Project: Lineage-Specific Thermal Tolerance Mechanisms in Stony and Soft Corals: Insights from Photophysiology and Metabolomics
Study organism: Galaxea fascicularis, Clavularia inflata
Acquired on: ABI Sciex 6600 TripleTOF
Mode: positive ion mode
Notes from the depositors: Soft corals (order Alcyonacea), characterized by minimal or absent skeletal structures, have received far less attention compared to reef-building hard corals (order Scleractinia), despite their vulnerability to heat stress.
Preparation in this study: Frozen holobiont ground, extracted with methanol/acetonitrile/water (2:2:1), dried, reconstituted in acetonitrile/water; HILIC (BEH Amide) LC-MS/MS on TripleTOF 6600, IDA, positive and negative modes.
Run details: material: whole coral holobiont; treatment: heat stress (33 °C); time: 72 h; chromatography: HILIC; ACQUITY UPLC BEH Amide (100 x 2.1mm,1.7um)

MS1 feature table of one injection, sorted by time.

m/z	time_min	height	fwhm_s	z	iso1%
192.112	6.48	2.3e6	38	-	-
184.058	6.48	8.2e5	9	-	-
411.010	6.49	1.5e6	29	1	25
160.088	6.50	2.7e6	97	-	-
175.098	6.50	2.4e6	105	-	-
163.098	6.50	2.3e6	126	-	-
162.103	6.50	1.8e6	118	-	-
159.067	6.50	1.6e6	126	-	-
200.093	6.50	1.6e6	119	-	-
172.087	6.50	1.5e6	111	1	20
186.103	6.50	1.1e6	25	-	-
213.113	6.50	1.1e6	88	-	-
189.113	6.50	1.1e6	102	-	-
184.087	6.50	1.0e6	53	-	-
198.103	6.50	8.6e5	28	-	-
83.060	6.51	9.7e6	213	-	-
126.077	6.51	9.6e6	7	-	-
173.082	6.51	2.3e6	112	-	-
148.087	6.51	2.1e6	116	-	-
176.093	6.51	2.1e6	91	-	-
136.087	6.51	1.9e6	126	-	-
185.082	6.51	1.9e6	113	-	-
186.077	6.51	1.9e6	118	-	-
187.098	6.51	1.7e6	116	-	-
188.093	6.51	1.7e6	113	-	-
158.071	6.51	1.5e6	104	-	-
199.098	6.51	1.5e6	104	-	-
137.082	6.51	1.3e6	126	-	-
201.088	6.51	1.3e6	126	-	-
147.067	6.51	1.2e6	100	-	-
146.071	6.51	1.1e6	20	-	-
177.114	6.51	1.0e6	122	-	-
214.109	6.51	9.5e5	114	-	-
347.145	6.55	3.9e6	3	1	18
131.129	6.56	7.4e6	25	-	-
87.055	6.56	2.9e6	24	-	-
110.071	6.57	5.5e6	157	-	-
160.106	6.57	1.1e6	10	-	-
322.150	6.58	5.2e6	5	1	14
192.132	6.58	2.4e6	20	-	-
